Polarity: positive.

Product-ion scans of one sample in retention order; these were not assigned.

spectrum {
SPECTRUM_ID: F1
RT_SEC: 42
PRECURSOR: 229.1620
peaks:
70.069,100
86.102,28
115.057,9
118.067,11
130.077,16
131.072,7
142.069,10
154.071,12
158.088,7
159.082,7
}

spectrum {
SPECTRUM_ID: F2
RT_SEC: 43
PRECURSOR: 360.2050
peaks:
70.069,100
72.081,5
84.085,9
86.100,14
98.065,16
120.085,16
125.078,5
142.127,9
229.163,6
263.144,12
}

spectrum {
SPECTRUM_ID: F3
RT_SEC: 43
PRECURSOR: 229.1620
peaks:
70.071,100
86.101,44
118.073,18
130.068,76
131.072,23
142.073,18
143.073,17
144.085,15
154.063,25
158.086,21
}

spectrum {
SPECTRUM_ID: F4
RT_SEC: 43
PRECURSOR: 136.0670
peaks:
65.016,3
92.028,51
94.044,6
119.040,100
120.042,6
136.067,13
}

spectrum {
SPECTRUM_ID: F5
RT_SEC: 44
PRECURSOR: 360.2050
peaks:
70.069,100
86.101,11
91.055,6
98.064,15
120.084,20
123.094,14
125.076,9
142.130,20
181.141,8
183.162,6
}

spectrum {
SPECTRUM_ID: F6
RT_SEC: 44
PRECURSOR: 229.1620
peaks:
70.069,100
86.100,27
90.047,12
115.058,16
118.069,45
130.071,70
158.084,21
158.096,14
168.082,30
183.105,31
}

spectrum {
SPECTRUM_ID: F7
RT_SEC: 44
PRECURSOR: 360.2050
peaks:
70.069,100
71.062,4
71.074,5
86.102,5
98.065,12
114.095,4
120.085,15
142.127,15
156.143,5
263.148,6
}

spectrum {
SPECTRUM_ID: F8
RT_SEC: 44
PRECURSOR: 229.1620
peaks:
70.069,100
86.100,37
91.058,30
115.060,41
116.059,26
118.071,23
130.071,97
142.071,26
157.084,27
158.091,81
}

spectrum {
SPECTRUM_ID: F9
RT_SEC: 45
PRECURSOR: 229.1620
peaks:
70.069,85
86.100,26
103.057,30
115.060,39
118.070,31
128.066,26
130.068,72
146.056,26
157.080,74
158.093,100
}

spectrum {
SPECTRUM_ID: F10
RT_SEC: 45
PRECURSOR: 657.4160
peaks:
70.069,8
126.059,5
171.155,16
197.136,4
199.151,10
245.124,5
263.147,100
264.151,14
360.203,44
361.205,9
}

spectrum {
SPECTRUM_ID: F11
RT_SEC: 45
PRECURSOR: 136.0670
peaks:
67.033,4
92.028,46
94.044,6
119.040,100
120.042,6
136.067,12
}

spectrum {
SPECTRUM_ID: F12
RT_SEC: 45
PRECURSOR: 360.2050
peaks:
70.069,100
86.102,12
98.064,19
104.058,12
130.058,12
132.082,12
142.126,47
154.090,8
164.044,11
263.152,11
}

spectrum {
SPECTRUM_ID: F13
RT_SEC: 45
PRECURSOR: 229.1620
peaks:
70.069,93
86.102,42
115.061,21
118.071,24
130.070,100
133.077,14
143.084,19
144.087,15
158.091,38
183.094,52
}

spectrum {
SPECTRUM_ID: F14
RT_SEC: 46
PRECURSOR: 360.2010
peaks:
70.069,100
71.072,10
86.101,10
98.064,10
100.078,16
103.057,7
120.087,19
142.127,51
169.084,8
205.179,6
}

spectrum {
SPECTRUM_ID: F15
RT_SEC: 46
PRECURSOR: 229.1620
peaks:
70.069,100
79.053,27
86.099,19
115.056,14
116.074,21
118.068,24
130.070,42
144.088,12
156.079,16
158.088,34
}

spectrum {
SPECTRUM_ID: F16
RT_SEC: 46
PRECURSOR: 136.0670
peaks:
65.017,3
67.034,3
92.028,41
94.044,6
119.040,100
120.043,4
136.067,13
}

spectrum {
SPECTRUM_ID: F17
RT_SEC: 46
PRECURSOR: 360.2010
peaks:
70.069,100
71.073,5
86.101,12
98.066,7
104.055,7
120.083,11
132.072,5
142.126,35
152.058,5
173.075,8
}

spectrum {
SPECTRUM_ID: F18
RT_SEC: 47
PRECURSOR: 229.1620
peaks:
70.070,100
72.086,11
82.070,9
86.101,14
115.057,24
117.063,29
118.071,20
130.068,47
143.076,20
158.092,24
}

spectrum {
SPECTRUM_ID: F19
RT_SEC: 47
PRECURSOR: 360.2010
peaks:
70.069,100
72.084,12
86.102,14
98.064,10
120.086,17
124.117,10
130.058,8
142.128,70
156.087,7
263.146,12
}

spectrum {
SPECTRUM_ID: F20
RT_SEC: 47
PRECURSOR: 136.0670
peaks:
91.057,5
92.028,39
94.044,7
109.057,3
119.040,100
120.042,4
136.068,11
}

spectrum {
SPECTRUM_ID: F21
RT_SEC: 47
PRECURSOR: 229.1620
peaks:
70.069,100
86.100,53
115.060,43
116.077,29
118.072,27
119.067,16
129.075,26
130.070,42
158.086,42
183.101,18
}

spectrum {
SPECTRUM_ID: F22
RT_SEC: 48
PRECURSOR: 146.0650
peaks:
77.043,4
78.046,3
89.043,15
90.050,15
91.058,100
92.061,6
104.062,3
116.059,4
117.062,41
118.070,14
}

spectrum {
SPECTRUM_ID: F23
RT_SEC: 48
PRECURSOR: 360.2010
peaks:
70.069,100
86.103,7
98.068,11
120.084,19
126.060,8
130.055,10
142.127,96
164.110,8
241.201,10
263.143,16
}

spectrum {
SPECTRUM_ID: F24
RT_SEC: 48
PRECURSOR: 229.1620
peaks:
70.069,67
84.048,23
86.100,100
91.060,35
98.022,23
110.019,21
113.037,21
115.058,33
130.070,34
143.079,30
}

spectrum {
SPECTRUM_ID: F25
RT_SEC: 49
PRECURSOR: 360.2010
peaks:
70.068,100
84.087,7
86.099,8
98.063,13
100.081,6
120.084,10
124.118,6
137.107,11
142.127,62
148.078,8
}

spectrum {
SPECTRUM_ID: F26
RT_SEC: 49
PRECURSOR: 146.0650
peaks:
77.043,8
78.046,6
89.042,15
90.049,14
91.058,100
92.061,8
116.060,5
117.062,34
118.068,21
}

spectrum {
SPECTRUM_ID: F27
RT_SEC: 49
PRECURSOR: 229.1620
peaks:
70.069,100
86.098,68
91.059,37
115.062,28
118.068,43
130.071,70
144.084,30
156.085,34
160.087,28
183.093,35
}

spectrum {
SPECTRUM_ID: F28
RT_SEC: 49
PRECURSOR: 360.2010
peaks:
70.068,99
71.072,22
98.064,15
120.085,38
126.064,11
127.060,11
142.128,100
143.131,17
169.136,11
213.073,14
}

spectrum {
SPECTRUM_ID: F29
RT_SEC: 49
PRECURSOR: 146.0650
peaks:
77.043,6
89.042,15
90.050,12
91.058,100
92.061,5
117.062,35
118.070,19
}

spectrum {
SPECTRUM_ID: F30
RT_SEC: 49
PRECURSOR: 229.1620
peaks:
70.069,100
86.102,60
103.058,38
115.058,68
116.075,40
118.068,41
130.070,58
143.079,31
144.086,30
146.062,28
}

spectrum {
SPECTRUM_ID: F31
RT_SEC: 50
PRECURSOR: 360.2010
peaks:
70.070,100
72.082,10
98.063,14
116.076,13
120.086,15
121.089,12
124.114,10
126.060,10
142.125,73
241.206,9
}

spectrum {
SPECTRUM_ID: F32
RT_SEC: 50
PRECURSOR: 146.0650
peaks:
65.041,4
77.043,6
78.046,5
89.043,15
90.049,10
91.059,100
92.061,6
116.061,3
117.062,32
118.069,24
}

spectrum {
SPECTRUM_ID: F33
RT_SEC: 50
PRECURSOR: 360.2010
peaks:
70.069,100
98.064,16
120.086,14
136.080,5
142.092,6
142.128,95
154.088,13
204.083,5
241.102,6
263.147,9
}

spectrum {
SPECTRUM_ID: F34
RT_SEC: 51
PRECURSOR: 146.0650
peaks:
77.044,4
89.043,22
90.051,12
91.059,100
92.061,6
104.062,4
116.061,6
117.062,48
118.070,22
144.081,4
}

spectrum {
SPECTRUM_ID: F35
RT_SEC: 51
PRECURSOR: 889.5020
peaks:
155.087,19
217.141,26
229.162,100
230.166,8
235.152,10
245.136,13
263.147,14
286.185,35
383.240,80
384.242,13
}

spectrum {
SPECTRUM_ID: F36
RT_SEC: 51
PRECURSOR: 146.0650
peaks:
77.043,9
78.046,6
89.042,17
90.049,10
91.058,100
92.061,8
117.062,39
118.069,23
}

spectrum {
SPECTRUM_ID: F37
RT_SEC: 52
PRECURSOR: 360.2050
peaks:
70.069,72
72.084,12
86.100,15
98.063,19
100.078,12
120.084,17
128.053,11
142.128,100
170.071,11
211.146,18
}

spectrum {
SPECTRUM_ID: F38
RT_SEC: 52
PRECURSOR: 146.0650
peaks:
89.043,19
90.049,12
91.059,100
92.062,6
103.058,6
116.062,6
117.062,45
118.069,23
144.085,4
146.066,4
}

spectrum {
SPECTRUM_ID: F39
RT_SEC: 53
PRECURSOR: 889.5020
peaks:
155.087,18
217.141,24
229.162,100
230.165,8
235.152,10
245.135,13
263.147,13
286.185,31
383.240,79
384.242,12
}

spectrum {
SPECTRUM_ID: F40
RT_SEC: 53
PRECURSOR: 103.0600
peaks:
74.019,7
76.035,10
77.043,100
78.046,9
103.060,7
}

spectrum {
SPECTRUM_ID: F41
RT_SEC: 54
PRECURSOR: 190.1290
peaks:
91.059,49
92.062,30
103.058,15
115.060,21
116.063,63
117.064,19
118.069,100
119.075,88
143.076,17
144.082,43
}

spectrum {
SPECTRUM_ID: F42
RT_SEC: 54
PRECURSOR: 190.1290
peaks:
91.059,42
92.062,46
115.058,16
116.060,61
117.064,36
118.070,100
119.075,68
128.061,14
143.076,23
144.083,44
}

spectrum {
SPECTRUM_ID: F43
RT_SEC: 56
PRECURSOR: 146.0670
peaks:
77.043,17
78.045,7
89.044,18
90.049,13
91.058,100
103.059,6
104.060,7
116.064,8
117.063,29
118.067,29
}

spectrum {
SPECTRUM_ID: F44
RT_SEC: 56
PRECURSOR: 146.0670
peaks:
65.043,4
77.042,17
78.047,5
89.043,14
90.051,10
91.058,100
92.061,3
116.062,6
117.063,32
118.070,12
}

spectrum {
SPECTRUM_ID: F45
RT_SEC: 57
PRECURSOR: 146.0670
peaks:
65.044,5
77.043,17
78.047,9
89.044,12
90.049,19
91.059,100
92.060,9
104.061,6
117.062,29
118.070,19
}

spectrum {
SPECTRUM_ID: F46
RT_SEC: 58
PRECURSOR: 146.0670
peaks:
65.043,5
77.043,11
78.045,7
89.043,12
90.051,15
91.058,100
92.061,7
117.063,37
118.068,19
128.057,5
}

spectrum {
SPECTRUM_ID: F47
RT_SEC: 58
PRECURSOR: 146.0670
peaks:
77.043,20
78.045,6
89.043,15
90.049,12
91.058,100
103.058,5
104.060,7
117.063,28
118.069,25
144.081,6
}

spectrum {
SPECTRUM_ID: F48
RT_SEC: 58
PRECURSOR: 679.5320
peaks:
100.116,37
182.160,26
209.172,71
210.157,100
326.291,17
336.240,20
435.346,14
452.372,13
661.519,18
679.531,94
}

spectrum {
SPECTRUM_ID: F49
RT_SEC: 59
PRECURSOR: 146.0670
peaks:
65.042,5
77.042,15
89.043,15
90.051,13
91.058,100
92.061,10
116.062,4
117.062,42
118.070,25
146.066,6
}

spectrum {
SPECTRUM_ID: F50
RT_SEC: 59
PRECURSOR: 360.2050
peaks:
70.069,100
86.100,65
103.062,38
120.086,28
130.067,25
142.126,96
156.148,81
157.148,52
170.069,29
173.105,26
}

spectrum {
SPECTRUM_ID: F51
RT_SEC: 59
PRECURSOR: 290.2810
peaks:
118.092,9
130.070,12
136.082,4
242.254,100
243.259,15
}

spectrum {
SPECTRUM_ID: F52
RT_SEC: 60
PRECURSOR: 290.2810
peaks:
74.064,3
88.080,100
89.083,3
118.091,13
130.070,6
242.256,69
243.259,10
}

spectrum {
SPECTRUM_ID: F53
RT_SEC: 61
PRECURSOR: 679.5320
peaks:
100.116,42
182.160,30
209.171,77
210.156,99
211.158,13
326.289,21
336.238,20
435.345,16
661.516,19
679.528,100
}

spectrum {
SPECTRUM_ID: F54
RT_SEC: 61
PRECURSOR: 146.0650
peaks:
65.042,8
77.042,13
78.045,6
89.042,17
90.050,7
91.059,100
104.059,7
116.058,5
117.062,30
118.067,19
}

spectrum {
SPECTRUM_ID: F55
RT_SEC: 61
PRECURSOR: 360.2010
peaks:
70.069,100
86.101,31
100.077,32
120.086,30
130.073,25
142.129,81
156.140,54
157.104,24
157.143,29
170.065,30
}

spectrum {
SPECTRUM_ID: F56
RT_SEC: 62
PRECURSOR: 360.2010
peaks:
70.072,100
91.057,42
97.088,34
98.064,37
132.090,35
140.114,36
142.128,51
156.145,66
157.149,57
170.069,36
}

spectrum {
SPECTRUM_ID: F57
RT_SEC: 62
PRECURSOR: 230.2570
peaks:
70.069,71
84.048,26
115.059,17
125.074,100
126.080,40
128.060,24
130.065,31
181.103,43
184.100,23
212.250,17
}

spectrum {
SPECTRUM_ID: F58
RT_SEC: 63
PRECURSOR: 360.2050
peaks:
70.068,100
86.098,57
88.080,34
91.059,55
109.082,33
142.072,41
142.128,51
156.144,47
157.150,90
170.065,56
}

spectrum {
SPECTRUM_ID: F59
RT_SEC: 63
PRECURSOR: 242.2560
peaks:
70.068,33
77.042,11
88.080,21
91.058,26
98.066,23
103.060,47
120.086,100
137.077,12
153.071,29
154.079,51
}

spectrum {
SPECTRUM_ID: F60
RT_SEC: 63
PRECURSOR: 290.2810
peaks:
74.064,3
88.080,100
89.083,3
118.091,15
242.256,69
243.259,11
}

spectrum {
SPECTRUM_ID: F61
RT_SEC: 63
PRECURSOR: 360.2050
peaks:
70.069,100
71.068,26
74.065,30
91.057,33
120.069,22
120.084,30
142.128,31
144.086,33
156.140,29
170.064,39
}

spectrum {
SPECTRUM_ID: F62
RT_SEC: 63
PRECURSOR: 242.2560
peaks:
70.069,48
88.080,10
91.059,16
98.064,33
103.059,47
120.085,100
125.078,11
137.075,9
153.072,16
154.079,68
}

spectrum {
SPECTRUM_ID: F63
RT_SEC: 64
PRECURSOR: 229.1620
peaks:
70.070,16
117.066,16
118.066,15
125.075,100
130.068,16
132.085,26
153.104,15
158.086,17
181.105,60
183.101,23
}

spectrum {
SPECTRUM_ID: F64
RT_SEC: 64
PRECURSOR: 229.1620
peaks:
68.056,8
70.068,30
84.047,9
91.058,16
115.057,21
117.062,13
125.076,100
130.070,15
158.088,15
181.103,40
}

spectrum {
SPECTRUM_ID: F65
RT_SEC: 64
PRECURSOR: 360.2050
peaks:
70.069,100
98.064,68
102.059,51
109.077,25
120.069,76
130.070,43
139.128,27
142.129,47
144.088,45
156.144,36
}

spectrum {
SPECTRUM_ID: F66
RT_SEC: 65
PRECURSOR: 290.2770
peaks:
74.064,4
88.080,100
89.082,4
91.059,7
118.091,16
130.072,4
242.256,83
243.259,10
272.265,4
}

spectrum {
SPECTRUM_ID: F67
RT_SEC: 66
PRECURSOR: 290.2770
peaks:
88.080,100
89.083,5
91.058,4
118.091,15
130.070,4
242.256,72
243.260,11
}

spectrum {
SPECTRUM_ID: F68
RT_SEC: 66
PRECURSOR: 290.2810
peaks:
88.080,100
89.083,4
118.093,13
242.256,66
243.258,10
}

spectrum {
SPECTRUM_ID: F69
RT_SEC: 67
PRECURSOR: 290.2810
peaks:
88.080,100
89.083,4
91.061,5
118.091,13
130.070,4
242.256,70
243.259,14
}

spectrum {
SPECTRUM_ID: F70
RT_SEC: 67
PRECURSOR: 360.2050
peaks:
70.069,100
106.056,27
120.087,25
130.069,33
142.133,29
154.064,32
155.071,33
156.084,31
169.073,30
170.064,26
}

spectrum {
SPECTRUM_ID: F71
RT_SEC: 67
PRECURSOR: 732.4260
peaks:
70.069,30
84.049,29
86.101,20
102.060,35
115.091,95
136.081,100
226.125,56
249.166,18
254.254,19
661.427,15
}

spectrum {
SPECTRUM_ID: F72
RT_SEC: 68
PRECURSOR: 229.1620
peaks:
61.021,8
70.069,31
84.050,15
86.101,8
117.061,7
125.076,100
130.071,14
143.076,10
181.104,54
182.106,8
}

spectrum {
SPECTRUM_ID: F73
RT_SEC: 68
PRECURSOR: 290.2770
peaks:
88.080,100
91.059,4
105.073,3
118.092,14
119.078,6
120.086,4
130.071,8
132.051,3
242.256,82
243.259,13
}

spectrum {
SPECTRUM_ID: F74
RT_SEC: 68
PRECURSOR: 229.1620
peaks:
70.070,42
84.049,19
98.064,9
115.059,9
125.075,100
126.072,15
130.074,16
158.090,9
181.103,47
182.106,8
}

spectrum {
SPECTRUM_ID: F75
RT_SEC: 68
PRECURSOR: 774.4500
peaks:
70.070,21
84.049,17
84.085,21
115.092,25
136.081,56
153.143,14
154.128,62
199.151,100
226.127,40
310.185,17
}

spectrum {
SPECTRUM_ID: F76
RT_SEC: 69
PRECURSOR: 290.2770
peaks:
88.078,100
91.057,11
103.058,18
105.073,15
118.071,9
118.090,22
119.074,13
130.071,18
242.259,60
243.265,11
}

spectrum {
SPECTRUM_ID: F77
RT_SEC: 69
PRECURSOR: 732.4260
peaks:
70.069,44
84.048,35
86.102,17
102.060,32
115.091,85
136.081,100
203.111,14
226.125,60
249.168,20
634.308,14
}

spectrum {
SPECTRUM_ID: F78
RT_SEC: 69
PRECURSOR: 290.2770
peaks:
88.081,100
91.057,13
103.057,16
118.073,14
118.089,15
119.081,19
120.083,14
130.070,25
242.255,67
243.256,12
}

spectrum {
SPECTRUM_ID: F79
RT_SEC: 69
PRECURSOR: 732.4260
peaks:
70.069,30
84.049,36
86.100,21
102.059,36
115.091,71
136.080,100
226.126,49
231.106,15
249.168,22
254.256,20
}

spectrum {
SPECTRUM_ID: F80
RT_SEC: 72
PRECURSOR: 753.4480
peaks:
70.069,30
84.048,41
84.085,62
102.059,38
115.091,64
129.107,76
136.081,85
198.130,20
226.126,100
249.168,26
}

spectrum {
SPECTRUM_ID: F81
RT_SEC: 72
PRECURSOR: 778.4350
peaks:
70.068,11
84.049,43
102.061,46
136.081,46
140.112,73
141.116,10
185.136,100
254.255,12
454.216,16
680.310,18
}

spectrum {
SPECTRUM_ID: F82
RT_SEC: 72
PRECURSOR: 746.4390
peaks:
70.069,30
84.048,35
84.086,33
86.101,35
102.059,47
115.092,61
129.107,65
136.080,100
226.127,67
249.167,37
}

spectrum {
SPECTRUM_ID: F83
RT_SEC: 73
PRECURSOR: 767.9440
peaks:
70.069,20
86.100,10
102.059,9
115.091,23
136.082,38
140.112,49
185.135,100
226.127,22
227.114,8
296.173,8
}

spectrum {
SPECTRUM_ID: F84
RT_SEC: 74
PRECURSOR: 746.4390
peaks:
70.069,41
84.048,45
86.100,25
102.059,49
115.091,100
136.081,91
226.127,93
231.105,20
249.168,26
254.257,26
}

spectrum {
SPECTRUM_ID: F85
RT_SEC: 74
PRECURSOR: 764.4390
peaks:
70.069,23
84.049,51
84.085,60
102.060,73
115.092,33
129.108,100
136.082,52
185.135,26
226.125,21
482.254,23
}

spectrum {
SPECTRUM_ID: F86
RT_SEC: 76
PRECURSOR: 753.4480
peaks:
70.068,25
84.049,35
84.085,47
86.101,20
102.058,37
115.091,57
129.106,61
136.080,100
226.127,69
249.161,20
}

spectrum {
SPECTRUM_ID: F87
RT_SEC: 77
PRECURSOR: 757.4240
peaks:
70.069,52
84.049,47
102.060,100
115.090,55
136.081,38
199.114,89
226.123,37
227.111,42
229.127,61
344.193,53
}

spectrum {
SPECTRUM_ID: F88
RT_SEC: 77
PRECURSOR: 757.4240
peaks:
70.069,81
84.047,31
102.059,48
115.092,39
199.114,100
226.124,39
227.111,97
229.126,47
267.142,70
344.192,39
}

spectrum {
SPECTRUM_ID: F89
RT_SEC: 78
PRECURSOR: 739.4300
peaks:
70.068,42
84.047,46
86.101,28
102.059,42
115.091,100
136.080,86
226.127,69
249.166,16
389.186,19
675.450,18
}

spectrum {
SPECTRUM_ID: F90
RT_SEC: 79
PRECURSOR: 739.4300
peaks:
70.069,23
84.049,33
86.100,28
102.060,45
115.091,100
136.080,79
226.125,51
249.168,27
398.299,16
675.443,15
}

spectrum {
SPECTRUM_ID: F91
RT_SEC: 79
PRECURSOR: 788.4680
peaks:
70.069,18
102.060,8
115.092,28
136.081,29
153.144,11
154.129,55
198.130,10
199.150,100
200.153,8
226.127,38
}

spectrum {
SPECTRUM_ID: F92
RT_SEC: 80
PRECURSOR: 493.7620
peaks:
87.059,18
107.054,60
119.053,17
135.053,17
136.080,100
146.065,18
171.087,16
184.212,69
199.078,22
258.186,21
}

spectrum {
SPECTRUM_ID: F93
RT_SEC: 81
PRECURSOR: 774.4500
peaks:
70.069,14
84.048,8
86.101,8
102.060,7
115.091,16
136.081,35
140.112,43
185.135,100
226.127,19
296.171,7
}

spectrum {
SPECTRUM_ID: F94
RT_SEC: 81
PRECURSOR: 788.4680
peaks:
70.070,36
102.062,17
115.092,44
136.080,54
153.143,24
154.128,72
198.131,20
199.151,100
226.127,59
310.183,22
}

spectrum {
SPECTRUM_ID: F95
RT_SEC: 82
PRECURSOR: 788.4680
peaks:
70.068,44
84.049,17
86.101,20
115.089,28
136.079,47
154.128,54
199.151,100
200.153,25
226.126,42
247.115,17
}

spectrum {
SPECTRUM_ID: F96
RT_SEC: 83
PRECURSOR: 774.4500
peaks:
70.069,18
86.101,10
102.059,7
115.091,21
136.081,44
140.112,44
185.135,100
226.126,24
247.115,7
296.171,11
}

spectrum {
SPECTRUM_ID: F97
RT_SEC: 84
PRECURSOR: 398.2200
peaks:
91.058,4
97.080,23
109.081,4
118.070,24
144.086,9
146.066,35
170.067,3
188.079,5
211.152,100
212.154,10
}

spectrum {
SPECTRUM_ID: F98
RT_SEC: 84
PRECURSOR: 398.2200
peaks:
97.080,23
109.082,4
118.070,26
143.080,4
144.086,9
146.066,35
147.069,4
188.078,6
211.152,100
212.155,10
}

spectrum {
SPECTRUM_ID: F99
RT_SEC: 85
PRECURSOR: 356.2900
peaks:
74.064,70
77.044,10
79.058,10
81.073,15
84.048,12
91.060,10
93.075,16
95.090,29
102.060,100
120.070,66
}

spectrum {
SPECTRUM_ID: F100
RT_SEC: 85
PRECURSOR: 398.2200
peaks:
97.081,26
109.080,3
118.070,29
144.087,11
146.065,37
188.079,5
211.151,100
212.156,9
}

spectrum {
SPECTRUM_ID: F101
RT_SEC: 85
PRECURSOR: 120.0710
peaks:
65.043,6
77.043,100
78.049,12
80.054,4
91.059,71
92.062,11
93.058,6
102.052,12
103.059,72
118.069,9
}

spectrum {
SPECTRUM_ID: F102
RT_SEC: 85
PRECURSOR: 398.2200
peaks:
97.080,28
109.080,3
118.070,27
143.079,4
144.087,10
146.066,39
188.078,6
211.152,100
212.153,11
}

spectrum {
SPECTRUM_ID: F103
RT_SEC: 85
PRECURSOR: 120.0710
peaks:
65.041,3
77.043,100
91.057,37
102.052,5
103.058,27
118.065,4
}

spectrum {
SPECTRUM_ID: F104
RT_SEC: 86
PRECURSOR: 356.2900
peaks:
74.064,86
79.056,25
81.074,26
84.049,20
93.071,41
95.089,38
102.060,100
107.090,32
109.104,18
120.072,68
}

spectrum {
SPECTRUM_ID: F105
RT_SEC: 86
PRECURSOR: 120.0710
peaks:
75.026,4
77.022,4
77.043,100
78.040,6
81.065,4
91.058,33
102.053,5
103.060,46
104.055,6
110.022,3
}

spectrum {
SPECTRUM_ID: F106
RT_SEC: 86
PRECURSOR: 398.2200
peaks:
97.080,28
118.070,33
143.079,6
144.087,8
146.066,35
147.068,3
170.064,4
188.075,5
211.152,100
212.155,6
}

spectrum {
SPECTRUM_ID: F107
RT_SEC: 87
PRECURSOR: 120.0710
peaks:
65.043,5
77.042,100
78.048,8
79.055,5
91.059,74
92.059,6
102.056,6
103.058,40
106.070,6
117.053,6
}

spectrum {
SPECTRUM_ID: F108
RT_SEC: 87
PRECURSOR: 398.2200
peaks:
97.081,26
109.078,5
118.071,36
144.085,11
146.066,48
165.145,5
170.067,7
188.077,7
211.152,100
212.155,8
}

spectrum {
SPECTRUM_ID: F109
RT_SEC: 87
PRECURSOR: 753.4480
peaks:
70.069,37
84.049,40
86.102,16
102.060,46
115.091,100
136.081,59
198.131,15
226.126,72
249.167,22
268.272,14
}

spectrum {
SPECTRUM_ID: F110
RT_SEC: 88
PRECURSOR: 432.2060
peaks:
97.081,30
103.058,13
107.054,5
118.070,30
131.054,6
144.087,9
146.066,42
188.077,9
245.137,100
246.141,12
}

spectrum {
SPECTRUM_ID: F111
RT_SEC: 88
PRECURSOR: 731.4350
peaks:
70.069,55
84.048,56
84.085,79
102.059,81
115.091,68
129.106,90
136.081,100
152.111,59
226.127,90
244.136,74
}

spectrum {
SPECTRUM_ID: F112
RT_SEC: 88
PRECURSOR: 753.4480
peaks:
70.069,40
84.048,37
102.060,35
115.091,100
129.108,19
136.081,100
198.128,25
226.127,92
231.105,20
249.169,24
}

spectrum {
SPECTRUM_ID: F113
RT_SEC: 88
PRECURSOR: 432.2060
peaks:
97.080,34
103.059,13
118.070,28
131.055,6
144.086,13
146.065,44
147.067,5
188.077,7
245.137,100
246.139,14
}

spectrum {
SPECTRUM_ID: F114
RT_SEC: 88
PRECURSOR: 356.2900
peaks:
74.063,40
86.100,29
97.081,100
103.057,97
105.072,33
110.087,37
165.146,30
211.153,51
211.896,44
245.133,64
}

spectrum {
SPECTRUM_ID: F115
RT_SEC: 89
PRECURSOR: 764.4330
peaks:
70.070,23
84.048,69
84.084,67
102.059,79
129.107,100
136.080,79
226.123,54
454.223,34
567.301,24
730.372,18
}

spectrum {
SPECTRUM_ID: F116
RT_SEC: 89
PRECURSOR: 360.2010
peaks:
70.069,28
91.055,15
97.081,100
103.057,48
107.053,36
109.081,34
110.089,18
131.059,24
211.150,20
245.139,79
}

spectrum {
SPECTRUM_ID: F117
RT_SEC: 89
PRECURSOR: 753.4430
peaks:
70.069,26
84.048,37
84.084,36
86.099,17
102.059,30
115.091,51
129.107,58
136.080,100
226.126,63
249.166,26
}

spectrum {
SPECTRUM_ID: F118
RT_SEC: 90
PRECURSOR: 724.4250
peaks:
70.069,33
84.049,34
86.100,17
102.059,33
115.091,100
136.081,86
226.126,49
231.105,11
249.168,18
645.432,12
}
